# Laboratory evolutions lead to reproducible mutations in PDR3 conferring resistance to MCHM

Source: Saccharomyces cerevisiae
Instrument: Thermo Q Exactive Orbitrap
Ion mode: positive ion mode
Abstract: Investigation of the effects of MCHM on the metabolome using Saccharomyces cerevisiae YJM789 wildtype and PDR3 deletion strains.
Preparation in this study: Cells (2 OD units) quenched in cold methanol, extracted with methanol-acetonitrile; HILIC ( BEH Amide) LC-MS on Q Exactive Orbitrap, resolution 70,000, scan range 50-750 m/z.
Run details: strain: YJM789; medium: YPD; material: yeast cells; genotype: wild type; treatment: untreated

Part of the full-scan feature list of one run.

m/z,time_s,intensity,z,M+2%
195.077,29,9.7e5,-,-
252.150,29,4.6e5,-,-
226.119,29,2.9e5,-,-
358.368,29,1.6e5,-,-
356.352,29,1.3e5,-,-
125.071,29,1.2e5,-,-
112.021,29,9.8e4,-,-
126.128,29,8.6e4,-,-
257.165,30,2.0e6,1,-
185.108,30,9.8e5,-,-
201.139,30,3.5e5,-,-
223.181,30,3.3e5,-,-
194.154,30,2.3e5,-,-
152.131,30,1.9e5,-,-
190.050,30,1.0e5,-,-
206.046,30,1.2e6,-,-
228.233,30,5.2e5,-,-
267.078,30,5.0e5,-,-
180.139,30,4.4e5,-,-
153.139,30,3.7e5,-,-
219.098,30,2.4e5,-,-
276.134,30,2.2e5,-,-
326.171,30,2.0e5,-,-
290.153,30,1.5e5,-,-
181.097,30,1.5e5,-,-
178.993,30,1.5e5,-,-
218.113,30,1.4e5,-,-
247.112,30,1.2e5,-,-
706.436,30,1.1e5,-,-
103.125,30,1.1e5,-,-
392.228,30,1.1e5,-,-
320.207,30,7.7e4,-,-
245.096,31,1.0e6,1,-
265.191,31,7.6e5,-,-
187.123,31,7.2e5,-,-
144.139,31,6.0e5,-,-
253.093,31,5.3e5,-,-
209.165,31,4.5e5,-,-
312.230,31,4.1e5,-,-
368.292,31,3.1e5,-,-
146.118,31,2.6e5,-,-
173.071,31,2.5e5,-,-
116.144,31,2.1e5,-,-
259.181,31,2.0e5,-,-
275.075,31,1.9e5,-,-
195.095,31,1.7e5,-,-
148.112,31,1.3e5,-,-
249.085,31,1.1e5,-,-
219.150,31,9.7e4,-,-
122.925,32,3.9e5,-,-
136.112,32,2.1e5,-,-
121.065,32,1.8e5,-,-
106.951,32,1.7e5,-,-
175.123,32,1.6e5,-,-
222.020,32,1.5e5,-,-
239.225,32,1.2e5,-,-
141.066,32,1.1e5,-,-
74.072,32,1.1e5,-,-
227.103,33,2.3e6,1,-
175.072,33,7.2e5,-,-
251.176,33,6.8e5,-,-
181.080,33,5.6e5,-,-
138.115,33,4.3e5,-,-
245.165,33,3.6e5,-,-
171.113,33,2.6e5,-,-
158.045,33,2.1e5,-,-
214.123,33,2.0e5,-,-
219.036,33,2.0e5,-,-
157.170,33,1.9e5,-,-
166.123,33,1.9e5,-,-
134.097,33,1.8e5,-,-
158.060,33,1.3e5,-,-
217.064,33,1.1e5,-,-
570.457,33,1.0e5,-,-
373.220,33,1.0e5,-,-
158.097,33,9.6e4,-,-
79.030,33,9.0e4,-,-
178.134,34,2.2e6,-,-
139.123,34,1.3e6,-,-
173.108,34,9.3e5,-,-
189.087,34,8.3e5,-,-
150.111,34,6.6e5,-,-
195.150,34,5.9e5,-,-
211.069,34,4.6e5,-,-
138.105,34,2.9e5,-,-
182.191,34,1.5e5,-,-
540.447,34,1.2e5,-,-
207.159,34,1.2e5,-,-
399.308,34,9.8e4,-,-
271.152,34,8.6e4,-,-
348.238,34,7.8e4,-,-
274.171,34,7.7e4,-,-
272.186,34,1.9e6,1,-
140.053,34,8.3e5,-,-
293.113,34,6.3e5,1,-
237.160,34,4.4e5,-,-
314.129,34,2.4e5,-,-
114.128,34,1.5e5,-,-
144.066,34,1.3e5,-,-
295.152,34,1.3e5,-,-
332.207,34,1.0e5,-,-
199.181,34,9.8e4,-,-
215.118,35,1.5e6,-,-
208.064,35,5.0e5,-,-
200.107,35,4.1e5,-,-
231.150,35,3.4e5,-,-
157.097,35,2.0e5,-,-
167.064,35,1.9e5,-,-
154.134,35,1.9e5,-,-
83.058,35,1.8e5,-,-
120.081,35,1.3e5,-,-
247.144,35,1.2e5,-,-
320.288,35,9.9e4,-,-
125.108,36,1.3e6,-,-
159.092,36,1.2e6,-,-
122.097,36,1.1e6,-,-
124.100,36,5.2e5,-,-
243.098,36,4.5e5,-,-
211.123,36,4.1e5,-,-
230.046,36,3.4e5,-,-
152.107,36,2.2e5,-,-
246.170,36,2.0e5,-,-
322.138,36,1.8e5,-,-
257.113,36,1.7e5,-,-
169.097,36,1.4e5,-,-
207.150,36,1.3e5,-,-
313.234,36,1.0e5,-,-
174.055,36,1.0e5,-,-
334.295,36,1.0e5,-,-
247.093,36,9.5e4,-,-
157.076,36,8.6e4,-,-
198.186,36,8.6e4,-,-
223.144,37,1.2e6,1,-
205.065,37,6.4e5,-,-
300.156,37,6.1e5,-,-
146.154,37,3.1e5,-,-
231.035,37,2.9e5,-,-
221.092,37,2.5e5,-,-
164.107,37,2.1e5,-,-
228.098,37,1.6e5,-,-
312.113,37,1.3e5,-,-
156.139,37,1.1e5,-,-
316.013,37,9.1e4,-,-
249.160,37,9.0e4,-,-
129.086,37,7.8e4,-,-
219.044,37,7.7e4,-,-
187.072,38,2.5e6,1,-
201.087,38,9.3e5,-,-
169.061,38,5.5e5,-,-
147.092,38,5.2e5,-,-
141.139,38,5.1e5,-,-
245.077,38,3.7e5,-,-
169.134,38,3.1e5,-,-
417.100,38,2.0e5,-,-
113.035,38,1.9e5,-,-
194.154,38,1.5e5,-,-
496.277,38,1.2e5,-,-
121.076,38,1.1e6,-,-
248.222,38,1.1e6,-,-
201.103,38,7.4e5,-,-
217.134,38,6.9e5,-,-
375.130,38,1.1e5,-,-
145.076,39,9.4e5,-,-
98.097,39,2.9e5,-,-
145.061,40,1.5e6,-,-
181.134,40,1.3e6,1,-
165.103,40,8.7e5,-,-
150.092,40,7.9e5,-,-
186.088,40,4.6e5,-,-
233.129,40,3.7e5,-,-
163.072,40,3.4e5,-,-
130.123,40,2.5e5,-,-
177.102,40,2.3e5,-,-
225.160,40,2.1e5,-,-
253.191,40,1.7e5,-,-
120.066,40,1.6e5,-,-
111.056,40,1.5e5,-,-
259.144,40,1.4e5,-,-
202.181,40,1.4e5,-,-
57.034,40,1.3e5,-,-
306.264,40,1.2e5,-,-
244.133,40,1.2e5,-,-
369.189,40,1.0e5,-,-
378.358,40,9.5e4,-,-
115.087,40,9.2e4,-,-
193.134,41,1.2e6,-,-
173.056,41,9.6e5,-,-
217.020,41,8.6e5,-,-
194.118,41,4.2e5,-,-
286.140,41,3.1e5,-,-
142.123,41,2.7e5,-,-
235.145,41,2.6e5,-,-
229.118,41,2.3e5,-,-
191.118,41,1.5e5,-,-
214.083,41,1.3e5,-,-
101.116,41,1.3e5,-,-
379.159,41,1.3e5,-,-
273.160,41,1.3e5,-,-
245.129,41,1.2e5,-,-
117.111,41,8.6e4,-,-
111.092,42,7.2e5,-,-
85.029,42,7.2e5,-,-
162.078,42,4.7e5,-,-
211.145,42,3.9e5,-,-
155.045,42,3.7e5,-,-
203.118,42,3.7e5,-,-
239.176,42,2.5e5,-,-
301.998,42,1.5e5,-,-
150.103,42,1.5e5,-,-
278.114,42,1.4e5,-,-
147.077,42,1.3e5,-,-
222.149,42,9.8e4,-,-
60.082,42,2.7e6,-,-
153.102,42,2.2e6,1,-
58.066,42,9.5e5,-,-
227.118,42,3.4e5,-,-
244.191,42,1.3e5,-,-
443.298,42,1.1e5,-,-
188.165,42,1.1e5,-,-
706.436,42,9.3e4,-,-
219.113,43,6.2e5,-,-
155.118,43,3.4e5,-,-
131.061,43,2.7e5,-,-
406.389,43,1.7e5,-,-
59.074,44,9.9e5,-,-
130.087,44,5.6e5,-,-
331.209,44,4.7e5,-,-
200.055,44,2.6e5,-,-
182.104,44,2.0e5,-,-
59.073,44,2.0e5,-,-
71.086,44,1.9e5,-,-
399.308,44,1.0e5,-,-
205.121,45,1.8e6,-,-
195.113,45,9.9e5,1,-
138.043,45,9.1e5,-,-
273.167,45,7.4e5,-,-
145.050,45,6.4e5,-,-
178.072,45,5.6e5,-,-
51.031,45,5.4e5,-,-
175.002,45,4.8e5,-,-
181.010,45,4.1e5,-,-
429.319,45,4.0e5,-,-
129.139,45,3.5e5,-,-
190.083,45,3.5e5,-,-
136.076,45,3.4e5,-,-
457.350,45,2.4e5,-,-
126.055,45,2.3e5,-,-
386.296,45,1.9e5,-,-
167.032,45,1.8e5,-,-
443.334,45,1.7e5,-,-
200.238,45,1.6e5,-,-
189.087,45,1.5e5,-,-
373.220,45,1.4e5,-,-
393.210,45,1.4e5,-,-
397.208,45,1.4e5,-,-
111.522,45,1.4e5,-,-
271.152,45,1.1e5,-,-
542.353,45,1.1e5,-,-
242.079,46,6.9e5,-,-
429.221,46,5.6e5,-,-
179.118,46,5.4e5,-,-
294.093,46,2.7e5,-,-
311.083,46,2.5e5,-,-
136.087,46,2.0e5,-,-
389.251,46,1.9e5,-,-
273.085,46,1.8e5,-,-
284.064,46,1.7e5,-,-
146.154,46,1.7e5,-,-
315.178,46,1.5e5,-,-
370.301,46,1.1e5,-,-
586.380,46,1.0e5,-,-
162.112,46,9.7e4,-,-
112.051,46,7.0e4,-,-
97.077,46,1.1e6,-,-
138.092,46,8.2e5,-,-
307.223,46,8.1e5,-,-
204.083,46,5.5e5,-,-
374.130,46,2.4e5,-,-
208.134,46,2.3e5,-,-
165.139,46,1.1e5,-,-
614.483,46,9.5e4,-,-
183.092,47,2.2e6,1,-
330.166,47,1.2e6,1,-
113.108,47,8.2e5,-,-
180.102,47,6.9e5,1,-
58.065,47,4.1e5,-,-
258.135,47,3.2e5,-,-
101.108,47,3.1e5,-,-
84.058,47,3.0e5,-,-
556.442,47,1.2e5,-,-
453.398,47,1.2e5,-,-
427.303,47,1.2e5,-,-
501.376,47,9.6e4,-,-
118.066,48,1.2e6,-,-
163.123,48,1.1e6,-,-
139.087,48,6.6e5,-,-
128.107,48,5.0e5,-,-
191.066,48,3.8e5,-,-
123.094,48,3.7e5,-,-
440.373,48,3.7e5,-,-
103.055,48,2.9e5,-,-
352.148,48,2.9e5,-,-
316.212,48,2.6e5,-,-
274.171,48,1.3e5,-,-
393.377,48,9.6e4,-,-
88.051,48,9.4e4,-,-
148.043,49,2.1e6,1,-
197.129,49,1.7e6,1,-
181.145,49,1.1e6,-,-
129.103,49,1.0e6,-,-
173.202,49,9.8e5,1,-
231.098,49,7.3e5,-,-
221.129,49,5.4e5,-,-
221.059,49,3.7e5,-,-
536.301,49,3.1e5,-,-
149.056,49,2.8e5,-,-
225.160,49,2.8e5,-,-
57.071,49,2.6e5,-,-
275.062,49,2.1e5,-,-
83.058,49,1.9e5,-,-
233.129,49,1.9e5,-,-
192.102,49,1.8e5,-,-
176.128,49,1.6e5,-,-
360.238,49,1.4e5,-,-
207.159,49,1.3e5,-,-
75.094,49,1.2e5,-,-
302.196,49,8.8e4,-,-
124.076,50,1.6e6,1,-
72.082,50,1.4e6,-,-
74.099,50,2.3e5,-,-
216.102,50,1.9e5,-,-
280.166,50,1.7e5,-,-
473.345,50,1.5e5,-,-
201.124,50,1.4e5,-,-
98.097,50,1.2e5,-,-
102.103,50,6.9e5,-,-
141.102,50,6.8e5,-,-
109.076,50,5.7e5,-,-
181.097,50,3.6e5,-,-
147.115,50,3.4e5,-,-
168.099,50,2.2e5,-,-
74.099,50,1.9e5,-,-
166.087,51,2.5e6,1,-
155.129,51,1.7e6,-,-
229.155,51,9.6e5,-,-
133.076,51,5.7e5,-,-
265.097,51,4.4e5,-,-
207.113,51,4.4e5,-,-
413.324,51,3.7e5,-,-
87.092,51,3.6e5,-,-
107.967,51,3.6e5,-,-
195.161,51,2.9e5,-,-
87.045,51,2.9e5,-,-
236.129,51,2.3e5,-,-
114.103,51,1.9e5,-,-
579.387,51,1.9e5,-,-
128.071,51,1.2e5,-,-
289.126,51,1.1e5,-,-
199.181,51,9.6e4,-,-
158.097,51,8.6e4,-,-
142.123,51,8.1e4,-,-
341.266,52,1.5e6,1,-
217.105,52,1.2e6,1,-
124.087,52,1.0e6,-,-
241.155,52,9.0e5,-,-
385.293,52,8.1e5,-,-
202.144,52,7.7e5,-,-
261.131,52,7.1e5,-,-
146.113,52,3.7e5,-,-
148.994,52,3.6e5,-,-
383.193,52,2.6e5,-,-
215.139,52,2.2e5,-,-
415.211,52,2.2e5,-,-
708.512,52,1.6e5,-,-
227.139,52,1.6e5,-,-
199.144,52,1.5e5,-,-
295.152,52,1.5e5,-,-
352.233,52,1.4e5,-,-
383.277,52,1.3e5,-,-
405.174,52,1.2e5,-,-
320.288,52,1.2e5,-,-
88.088,52,1.1e5,-,-
390.249,52,1.1e5,-,-
191.978,52,1.1e5,-,-
408.259,52,1.0e5,-,-
369.188,52,9.9e4,-,-
231.084,52,9.8e4,-,-
270.316,52,9.6e4,-,-
369.225,52,9.3e4,-,-
175.955,52,8.4e4,-,-
106.069,53,1.1e6,-,-
357.177,53,7.1e5,-,-
460.270,53,5.5e5,1,-
215.126,53,3.0e5,-,-
213.103,53,3.0e5,-,-
89.043,53,2.6e5,-,-
126.103,53,1.2e5,-,-
185.129,53,1.1e5,-,-
137.082,53,1.0e5,-,-
487.360,53,1.0e5,-,-
